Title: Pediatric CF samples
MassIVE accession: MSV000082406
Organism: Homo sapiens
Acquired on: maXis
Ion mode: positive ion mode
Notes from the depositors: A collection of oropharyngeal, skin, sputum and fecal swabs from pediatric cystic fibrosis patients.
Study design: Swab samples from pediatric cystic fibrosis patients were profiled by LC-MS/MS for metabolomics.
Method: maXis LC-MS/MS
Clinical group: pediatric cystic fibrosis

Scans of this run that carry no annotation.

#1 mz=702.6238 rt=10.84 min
163.069	3
179.061	3
191.109	3
193.121	4
206.119	3
223.062	3
225.147	3
229.199	6
235.168	3
237.110	3
239.139	4
241.126	3
247.132	3
289.133	3
293.244	3
309.276	100
309.372	4
310.280	17
311.289	35
319.189	3
331.264	3
354.297	3
358.239	3
365.127	12
377.261	3
387.242	10
417.219	11
418.223	3
429.321	3
545.402	3
584.430	3
609.425	3
699.484	4
699.535	9
699.586	5
700.531	7

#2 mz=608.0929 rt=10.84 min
99.076	18
117.088	79
175.130	98
186.119	23
215.146	37
216.143	16
233.173	36
234.179	21
244.161	20
273.185	22
291.217	33
313.196	37
331.207	30
337.099	17
371.239	27
380.244	15
389.249	93
409.271	21
409.763	18
438.287	20
438.787	20
445.272	24
447.293	83
448.289	21
467.310	34
496.325	16
505.331	76
506.346	23
561.358	42
563.373	100
564.379	25
583.389	20
605.447	36
605.487	24
606.479	15
606.510	17

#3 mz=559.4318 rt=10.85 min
113.052	2
261.140	7
273.141	4
275.159	100
276.163	19
279.185	2
303.156	3
303.188	3
397.337	3
556.445	3
557.420	5
557.467	3
559.429	20

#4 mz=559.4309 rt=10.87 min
261.145	5
275.159	100
276.166	20
303.193	3
411.376	3
557.420	2
559.431	14

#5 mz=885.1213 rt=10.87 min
99.077	28
109.087	29
117.085	53
149.130	27
157.119	78
159.133	75
175.128	73
203.124	58
206.135	22
227.200	61
229.139	24
233.175	61
234.173	24
244.161	26
261.164	26
287.184	23
291.214	30
319.215	27
345.226	37
417.245	26
431.311	31
442.337	28
471.337	25
473.272	22
505.863	27
526.359	27
541.407	25
571.423	23
583.432	26
796.566	25
881.581	29
881.628	39
881.699	47
882.638	78
883.594	65
885.118	100

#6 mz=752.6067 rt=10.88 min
133.081	7
135.076	4
137.096	6
145.098	5
146.103	4
151.108	5
151.152	6
153.091	5
161.126	5
181.085	5
201.130	6
203.141	5
207.138	5
227.198	8
282.279	5
283.151	6
303.195	5
309.281	7
310.287	5
311.291	8
312.291	7
339.261	5
343.193	5
397.282	8
401.239	5
405.182	4
412.346	5
427.325	5
470.296	5
548.438	5
749.513	6
749.556	6
750.481	5
750.591	6
750.670	5
752.607	100

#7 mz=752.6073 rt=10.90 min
103.070	3
124.114	4
127.074	4
149.090	5
151.106	3
184.136	3
191.108	3
203.162	3
209.126	3
227.163	3
227.200	10
233.165	3
309.282	4
310.282	5
311.290	10
312.290	5
411.238	4
453.340	3
461.397	3
464.351	3
465.335	4
466.334	12
466.378	5
471.317	6
493.357	3
495.334	4
497.339	4
554.353	4
617.434	3
749.540	5
749.608	9
749.660	3
749.966	3
750.487	4
750.630	3
752.601	100

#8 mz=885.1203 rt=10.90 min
87.038	65
117.088	96
157.119	93
158.119	34
175.130	65
200.130	31
203.125	37
206.134	26
215.161	36
227.196	79
233.168	86
234.173	33
244.165	47
258.161	65
275.161	28
283.257	45
291.213	58
337.225	27
389.257	31
389.313	26
421.343	30
475.275	50
541.417	42
572.428	32
575.438	32
591.374	34
649.416	47
706.630	47
724.641	33
838.578	39
881.635	64
881.672	68
882.645	93
882.750	28
883.145	34
885.126	100

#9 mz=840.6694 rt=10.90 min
108.089	12
123.078	21
135.075	12
160.120	12
176.135	12
177.158	12
203.172	12
227.198	100
233.158	16
239.105	13
311.326	12
361.220	12
390.375	12
447.332	14
456.311	14
467.316	17
473.305	12
486.346	15
495.392	12
507.418	12
527.418	30
528.397	16
529.365	12
555.886	14
563.387	24
583.391	14
585.336	12
651.520	14
706.498	12
719.496	12
769.528	13
778.514	12
837.562	31
837.624	29
838.654	27
840.669	73

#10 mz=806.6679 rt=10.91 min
109.059	6
113.132	8
118.090	6
121.092	5
133.082	23
139.074	6
173.123	5
177.107	6
181.118	5
189.100	5
229.163	5
233.156	5
241.184	5
267.157	5
277.256	5
283.260	31
284.260	9
307.259	100
308.267	30
309.275	17
310.279	10
323.256	38
324.259	7
337.102	8
485.318	7
489.380	5
509.360	7
523.354	6
604.498	5
675.496	6
803.211	11
803.536	8
803.620	7
804.553	6
804.607	7
804.665	6

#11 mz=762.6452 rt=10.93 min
113.128	2
117.086	2
151.093	2
175.143	3
283.260	100
284.266	12
307.261	27
308.266	6
309.276	3
323.255	7
324.259	2
337.099	7
338.108	4
445.231	4
446.228	2
629.453	2
759.561	2

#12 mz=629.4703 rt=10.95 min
93.064	9
105.066	11
113.113	9
118.092	8
121.099	7
123.035	7
133.098	10
137.128	8
148.088	8
151.108	9
161.133	16
175.164	8
229.205	8
233.073	46
234.168	9
249.106	8
271.196	8
279.230	9
281.243	10
283.261	84
284.259	15
317.167	29
319.185	24
344.190	11
345.201	100
346.167	8
346.208	23
347.182	10
347.213	15
371.260	12
373.237	8
471.362	11
495.323	8
626.493	9
627.462	21
629.468	82
